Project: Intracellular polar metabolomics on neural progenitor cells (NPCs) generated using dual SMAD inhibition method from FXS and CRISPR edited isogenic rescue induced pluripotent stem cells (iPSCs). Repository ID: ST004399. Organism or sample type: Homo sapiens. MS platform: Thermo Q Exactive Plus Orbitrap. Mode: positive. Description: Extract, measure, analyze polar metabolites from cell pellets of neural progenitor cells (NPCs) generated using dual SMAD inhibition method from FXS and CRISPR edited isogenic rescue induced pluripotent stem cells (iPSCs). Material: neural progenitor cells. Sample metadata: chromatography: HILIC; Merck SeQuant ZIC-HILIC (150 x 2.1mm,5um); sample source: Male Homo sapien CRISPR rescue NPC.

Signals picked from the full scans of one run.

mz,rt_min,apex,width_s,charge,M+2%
195.123,2.50,9.4e5,143,1,-
86.097,2.52,2.2e6,106,-,-
114.091,2.57,7.9e6,11,1,-
432.280,2.61,7.6e5,77,-,-
105.102,2.64,3.0e6,26,-,-
104.071,2.66,1.5e6,115,1,-
388.253,2.83,1.1e6,76,-,-
283.175,2.97,1.0e6,86,1,-
300.201,2.97,7.7e5,93,-,-
239.149,3.00,1.5e6,105,-,-
365.157,3.00,7.0e5,80,-,-
344.227,3.02,1.1e6,88,-,-
202.180,3.02,9.8e5,23,1,-
105.102,3.12,2.7e6,20,-,-
321.130,3.17,7.1e5,93,1,-
123.055,3.21,9.4e6,24,1,-
206.025,3.26,1.1e6,121,-,-
122.081,3.31,9.3e6,182,-,-
148.043,3.31,7.1e5,17,-,-
105.102,3.33,3.2e6,11,-,-
147.113,3.36,8.3e5,82,-,-
91.055,3.40,9.4e5,43,1,-
178.122,3.43,4.0e7,53,1,1
105.102,3.43,3.2e6,11,-,-
246.170,3.43,2.3e6,26,1,-
277.104,3.43,7.0e5,85,-,-
90.092,3.45,1.1e6,67,-,-
104.107,3.62,6.9e6,119,-,-
127.123,3.62,3.1e6,82,1,-
134.060,3.64,1.1e6,6,-,-
170.081,3.72,4.9e7,14,1,1
152.070,3.72,7.6e6,14,1,-
134.060,3.72,1.4e6,10,1,-
95.061,3.72,8.2e5,116,-,-
115.087,3.72,7.5e5,62,1,-
271.074,3.74,4.5e6,20,-,-
90.092,3.76,1.1e6,16,-,-
150.055,3.84,2.2e6,17,1,-
168.065,3.84,1.8e6,17,1,-
88.076,3.93,4.9e6,102,-,-
232.154,3.96,2.1e7,24,1,1
123.055,3.98,4.2e6,70,-,-
176.092,3.98,6.8e5,186,-,-
150.112,4.03,7.2e5,24,-,-
105.102,4.05,3.3e6,23,-,-
168.069,4.05,2.1e6,162,1,-
131.118,4.08,1.1e6,111,-,-
86.097,4.20,1.4e6,13,-,-
88.022,4.22,1.6e6,7,-,-
72.081,4.22,1.0e6,112,-,-
159.149,4.24,1.2e6,16,1,-
113.107,4.27,2.2e6,82,-,-
140.118,4.27,9.1e5,46,-,-
134.027,4.32,4.4e6,14,1,4
88.022,4.32,1.8e6,10,-,-
124.087,4.36,5.0e6,83,1,2
144.982,4.36,4.2e6,6,-,-
125.071,4.36,3.5e6,75,1,-
276.196,4.36,2.0e6,6,1,-
146.980,4.36,1.9e6,6,-,-
104.071,4.36,1.5e6,69,-,-
72.081,4.36,1.3e6,20,-,-
166.097,4.36,6.9e5,166,-,-
130.159,4.39,1.3e6,143,-,-
222.122,4.41,1.1e6,21,-,-
126.066,4.41,9.3e5,19,-,-
242.100,4.43,1.4e7,20,1,1
136.062,4.43,1.2e7,33,1,-
220.129,4.43,7.8e5,19,-,-
104.107,4.46,6.6e6,10,1,-
111.092,4.46,8.9e5,27,-,-
258.074,4.46,7.4e5,17,1,-
220.118,4.48,1.2e8,21,1,-
127.123,4.48,2.6e6,21,-,-
184.097,4.48,1.9e6,23,-,-
90.055,4.48,1.3e6,24,-,-
203.110,4.48,7.0e5,27,-,-
125.071,4.53,2.5e6,20,-,-
202.107,4.55,7.7e6,26,-,-
131.118,4.55,1.1e6,23,-,-
245.095,4.55,9.4e5,21,1,-
137.046,4.60,6.4e6,21,1,-
275.075,4.60,1.2e6,24,1,-
105.103,4.62,3.6e6,34,-,-
104.107,4.65,5.5e6,49,-,-
114.066,4.65,4.4e6,17,1,-
112.087,4.65,7.1e5,143,-,-
90.092,4.67,1.2e6,62,-,-
104.118,4.67,8.1e5,95,-,-
129.102,4.67,7.0e5,103,-,-
218.138,4.70,4.8e6,19,1,-
121.084,4.72,1.1e6,6,-,-
86.097,4.77,1.4e6,10,-,-
127.087,4.77,7.7e5,77,-,-
166.086,4.82,2.5e7,14,1,-
120.081,4.82,2.5e7,14,1,-
103.054,4.82,1.7e6,14,1,-
125.071,4.84,2.4e6,41,-,-
118.065,4.84,8.0e5,14,1,-
88.076,4.86,8.6e6,49,-,-
234.077,4.86,1.5e6,86,1,-
241.154,4.86,8.2e5,23,-,-
105.102,4.93,4.5e6,19,-,-
88.076,4.96,9.6e6,23,1,-
139.098,4.98,1.4e6,9,-,-
113.107,5.05,3.7e6,73,1,-
127.123,5.05,1.7e6,10,-,-
126.055,5.05,1.6e6,159,-,-
90.092,5.05,1.4e6,21,-,-
137.046,5.05,1.0e6,13,-,-
250.079,5.10,1.0e6,19,1,-
266.053,5.10,9.4e5,17,1,-
112.051,5.13,1.8e7,17,1,-
455.188,5.13,1.8e6,14,1,4
228.097,5.15,1.2e6,20,1,7
105.102,5.20,4.8e6,16,1,-
86.097,5.22,6.5e6,6,-,-
105.102,5.27,5.0e6,7,1,-
72.081,5.27,1.6e6,46,-,-
104.118,5.27,1.4e6,41,1,-
115.087,5.27,1.2e6,99,-,-
141.102,5.27,9.9e5,142,1,-
127.087,5.27,9.2e5,39,-,-
87.092,5.27,8.6e5,51,-,-
126.103,5.27,8.5e5,66,-,-
88.076,5.29,6.5e6,11,-,-
140.118,5.29,1.3e6,53,1,-
132.102,5.32,2.1e7,14,1,-
86.097,5.32,9.6e6,13,1,-
171.113,5.32,3.5e6,185,1,-
124.087,5.34,4.2e6,60,-,-
194.102,5.34,2.0e6,182,1,-
224.128,5.34,1.5e6,114,-,-
194.117,5.34,1.1e6,97,-,-
95.061,5.34,1.0e6,67,-,-
250.051,5.36,2.1e6,13,-,-
213.098,5.36,1.1e6,77,-,-
156.042,5.36,1.1e6,77,-,-
111.092,5.36,1.0e6,57,1,-
342.216,5.39,1.2e6,10,-,-
343.200,5.41,4.4e6,11,1,7
360.179,5.41,3.1e6,11,-,-
327.206,5.41,9.3e5,11,-,-
152.056,5.43,1.4e6,14,-,-
219.097,5.43,9.8e5,16,-,-
198.087,5.46,2.3e6,16,1,-
450.193,5.46,2.0e6,31,-,-
162.076,5.46,1.1e6,11,-,-
515.160,5.48,4.4e6,28,1,-
204.123,5.51,3.8e7,17,1,1
174.149,5.51,5.3e6,17,1,-
115.075,5.51,7.6e5,17,-,-
753.257,5.53,1.3e6,10,1,19
239.133,5.53,1.2e6,10,-,-
85.029,5.53,7.4e5,17,-,-
99.091,5.55,1.2e6,8,-,-
312.194,5.55,7.1e5,25,-,-
239.106,5.58,1.3e9,20,1,4
477.204,5.58,2.9e8,18,1,7
152.037,5.58,9.9e5,20,-,-
137.046,5.58,9.1e5,27,-,-
715.302,5.60,1.3e7,15,1,17
104.107,5.60,4.2e6,11,-,-
953.400,5.62,2.7e6,15,1,28
239.086,5.62,1.7e6,18,-,-
239.078,5.62,1.4e6,13,-,-
86.097,5.65,8.4e6,16,-,-
239.129,5.65,1.7e6,13,-,-
99.091,5.65,1.0e6,13,-,-
132.102,5.67,1.2e7,11,-,-
239.082,5.67,2.1e6,15,-,-
370.200,5.67,1.9e6,20,-,-
239.133,5.67,1.7e6,13,-,-
239.140,5.69,1.3e6,16,-,-
239.066,5.69,1.3e6,17,-,-
239.075,5.69,9.8e5,11,-,-
150.058,5.72,6.0e6,6,-,-
284.163,5.74,5.8e6,31,-,-
88.076,5.74,2.5e6,13,-,-
239.144,5.74,1.3e6,17,-,-
133.032,5.76,2.9e6,8,-,-
297.158,5.76,7.4e5,34,-,-
150.058,5.79,6.8e6,6,1,-
975.383,5.79,1.4e6,16,1,-
104.053,5.79,8.7e5,14,-,-
388.156,5.79,8.7e5,11,-,-
262.091,5.79,7.4e5,44,-,-
499.186,5.81,6.2e6,35,1,8
737.284,5.81,4.9e6,31,1,17
113.107,5.81,2.3e6,14,-,-
188.070,5.81,2.2e6,16,1,-
119.090,5.81,1.4e6,14,-,-
205.097,5.81,1.2e6,17,-,-
277.061,5.83,1.3e7,16,1,9
130.159,5.83,1.9e6,11,1,-
343.200,5.86,5.1e6,16,1,4
360.179,5.86,3.5e6,17,1,4
261.087,5.88,9.2e6,41,-,-
133.032,5.88,2.8e6,10,-,-
342.216,5.88,1.6e6,13,1,-
327.205,5.88,1.2e6,14,-,-
74.097,5.91,5.9e6,21,-,-
201.087,5.91,1.1e6,16,1,-
126.055,5.91,1.0e6,11,-,-
90.092,5.93,1.6e6,17,-,-
88.076,5.95,6.9e6,14,-,-
105.102,5.95,5.1e6,10,-,-
95.061,5.95,1.0e6,21,-,-
104.107,5.98,3.2e6,24,-,-
113.107,6.02,4.1e6,47,-,-
112.051,6.05,4.8e6,14,1,-
244.092,6.05,1.4e6,14,1,-
266.074,6.07,1.1e6,14,1,-
74.097,6.10,6.3e6,13,-,-
105.102,6.10,5.9e6,10,-,-
129.102,6.10,1.2e6,37,-,-
95.061,6.10,1.0e6,30,-,-
136.062,6.14,7.8e6,56,-,-
131.118,6.14,3.3e6,52,-,-
124.087,6.14,3.2e6,16,-,-
147.113,6.14,2.4e6,53,1,-
140.118,6.14,1.6e6,34,-,-
126.055,6.14,1.3e6,44,1,-
127.087,6.14,1.2e6,23,-,-
126.103,6.14,1.1e6,20,-,-
114.066,6.14,7.3e5,70,-,-
282.119,6.17,1.6e6,17,1,-
115.123,6.17,8.9e5,60,-,-
144.982,6.22,9.1e5,86,-,-
104.071,6.24,1.4e6,33,-,-
72.081,6.26,2.4e6,26,-,-
74.097,6.31,6.4e6,26,-,-
124.087,6.31,3.2e6,16,-,-
111.092,6.31,1.3e6,54,-,-
224.128,6.34,1.9e6,181,-,-
127.087,6.36,1.3e6,13,-,-
122.081,6.38,8.5e6,49,1,-
189.123,6.38,6.1e6,16,1,-
123.055,6.38,3.6e6,16,-,-
127.050,6.38,1.9e6,14,1,-
72.081,6.41,1.0e7,7,1,-
104.107,6.43,3.3e6,9,-,-
126.103,6.43,1.4e6,20,-,-
127.087,6.43,1.4e6,7,-,-
194.117,6.43,1.4e6,113,-,-
166.072,6.43,7.4e5,16,-,-
118.086,6.46,3.9e7,56,1,-
105.102,6.46,7.3e6,30,-,-
104.118,6.46,2.3e6,46,-,-
72.081,6.48,1.1e7,11,1,-
119.090,6.48,2.2e6,47,1,-
141.102,6.48,1.2e6,104,-,-
88.076,6.50,8.1e6,23,-,-
115.087,6.50,1.4e6,69,-,-
139.123,6.50,1.0e6,113,-,-
87.092,6.55,1.4e6,42,1,-
152.057,6.55,1.1e6,19,-,-
124.087,6.57,3.3e6,10,1,-
104.107,6.57,3.2e6,7,-,-
95.061,6.57,1.1e6,53,-,-
123.055,6.60,3.4e6,13,-,-
306.080,6.60,1.3e6,16,1,-
70.066,6.62,1.4e7,6,-,-
116.066,6.65,1.7e6,16,-,-
90.092,6.65,1.4e6,11,-,-
87.092,6.65,1.4e6,10,-,-
116.076,6.67,1.1e6,17,-,-
136.075,6.69,1.7e6,6,-,-
157.097,6.69,8.3e5,19,-,-
116.071,6.72,3.5e8,16,1,-
70.066,6.72,2.3e7,11,1,-
117.074,6.72,2.0e7,16,1,1
156.042,6.72,1.5e6,62,1,7
203.175,6.72,7.2e5,66,-,-
138.102,6.74,4.0e6,52,1,2
116.074,6.76,2.2e6,10,1,7
182.081,6.79,8.8e6,14,1,-
136.062,6.79,6.2e6,11,-,-
136.076,6.79,3.1e6,11,1,-
250.051,6.79,3.0e6,60,1,8
180.102,6.79,7.7e5,16,-,-
118.086,6.81,2.0e7,124,-,-
165.054,6.81,2.8e6,14,1,-
124.087,6.81,2.7e6,24,-,-
234.077,6.81,2.4e6,37,1,6
241.154,6.81,9.0e5,14,1,-
87.044,6.81,7.3e5,4,-,-
119.049,6.81,7.2e5,14,-,-
74.097,6.84,5.4e6,21,-,-
113.108,6.84,3.1e6,17,-,-
87.092,6.84,1.7e6,30,-,-
123.044,6.84,1.2e6,14,1,-
127.087,6.84,1.2e6,26,-,-
147.044,6.84,7.5e5,14,-,-
118.123,6.86,2.1e6,10,1,-
140.118,6.86,1.9e6,43,-,-
105.102,6.93,7.3e6,23,-,-
171.149,6.93,2.3e6,290,-,-
87.044,6.98,3.2e7,7,-,-
118.123,6.98,1.3e6,9,-,-
123.040,7.00,7.8e5,84,-,-
104.107,7.03,3.2e6,13,-,-
146.111,7.05,3.2e6,13,-,-
146.109,7.05,1.3e6,14,-,-
146.100,7.05,1.0e6,6,-,-
146.135,7.05,9.9e5,11,-,-
350.101,7.07,7.4e5,11,-,-
146.117,7.10,4.6e8,19,1,-
87.044,7.10,4.9e7,17,1,-
162.112,7.12,7.2e7,14,1,1
113.107,7.12,2.6e6,16,-,-
72.081,7.12,2.0e6,24,-,-
147.114,7.12,1.8e6,14,-,-
104.118,7.15,2.7e6,36,-,-
86.097,7.15,2.6e6,16,1,-
88.076,7.17,8.8e6,24,1,-
105.102,7.17,8.7e6,11,1,-
122.081,7.19,9.9e6,73,-,-
123.055,7.19,3.7e6,27,-,-
173.092,7.22,1.3e6,13,1,-
119.090,7.24,8.3e5,20,-,-
124.087,7.26,2.5e6,13,-,-
198.089,7.26,2.4e6,14,1,-
130.159,7.26,9.8e5,74,-,-
166.053,7.26,8.3e5,14,-,-
104.107,7.29,8.8e6,29,1,-
147.022,7.29,1.3e6,13,-,-
129.102,7.29,1.1e6,31,-,-
113.108,7.36,2.8e6,34,-,-
100.112,7.36,7.5e5,103,-,-
147.112,7.36,7.4e5,60,-,-
136.062,7.38,8.1e6,84,-,-
344.090,7.38,1.3e6,9,1,-
255.101,7.38,7.6e5,9,-,-
194.102,7.41,3.4e6,69,1,-
239.106,7.41,1.8e6,27,-,-
247.057,7.41,1.3e6,13,1,-
205.068,7.41,1.1e6,13,-,-
252.144,7.41,7.5e5,164,-,-
214.091,7.43,1.9e6,29,1,-
267.137,7.50,1.4e6,14,1,4
178.122,7.55,7.3e6,33,1,-
219.097,7.55,3.4e6,13,1,-
444.056,7.60,8.6e5,11,-,-
713.066,7.62,1.2e6,11,1,84
338.050,7.62,1.1e6,11,-,-
711.069,7.62,1.0e6,11,1,-
446.053,7.62,8.9e5,11,-,-
340.047,7.62,8.9e5,11,-,-
499.056,7.62,8.7e5,10,-,-
178.071,7.67,4.0e6,9,1,-
274.092,7.67,1.5e6,10,1,-
310.113,7.69,8.5e5,10,1,-
212.095,7.72,4.4e7,29,1,-
247.140,7.72,1.4e6,13,1,-
269.107,7.72,9.9e5,85,-,-
195.080,7.72,8.1e5,11,-,-
120.066,7.74,1.6e7,6,-,-
105.102,7.74,6.8e6,6,-,-
380.112,7.76,1.7e6,14,1,5
260.171,7.76,9.0e5,10,1,-
74.061,7.79,4.6e6,7,1,-
104.118,7.79,3.1e6,11,-,-
120.066,7.81,1.9e7,7,1,-
105.103,7.81,7.6e6,7,-,-
102.055,7.81,4.5e6,11,1,-
114.066,7.81,2.3e6,6,-,-
126.103,7.81,1.3e6,43,-,-
213.123,7.81,1.0e6,27,1,-
83.061,7.81,9.6e5,9,-,-
194.129,7.81,8.1e5,48,-,-
106.087,7.81,7.8e5,16,-,-
95.061,7.84,1.2e6,11,-,-
251.123,7.84,7.2e5,13,1,-
156.077,7.86,3.9e7,13,1,1
110.071,7.86,1.1e7,13,1,-
146.117,7.86,2.5e6,10,-,-
72.081,7.86,1.8e6,11,1,-
178.059,7.86,1.2e6,11,-,-
90.055,7.88,1.2e7,6,-,-
111.055,7.88,2.5e6,21,1,-
309.129,7.88,1.2e6,14,1,-
104.107,7.91,8.3e6,4,-,-
132.069,7.91,1.0e6,7,-,-
132.083,7.93,1.8e6,13,-,-
112.087,7.93,9.1e5,28,-,-
132.077,7.98,6.4e8,14,1,-
133.080,7.98,2.9e7,9,1,-
114.066,7.98,2.7e7,7,1,-
133.074,7.98,7.1e6,10,1,-
113.108,7.98,3.9e6,13,-,-
296.065,7.98,7.3e5,16,-,-
166.097,7.98,7.0e5,26,-,-
90.055,8.00,2.2e7,10,1,-
258.110,8.00,1.4e7,14,1,2
105.102,8.00,8.5e6,9,-,-
227.125,8.00,1.4e6,11,-,-
136.048,8.00,1.3e6,13,-,-
263.146,8.00,1.1e6,10,-,-
280.092,8.00,1.1e6,13,-,-
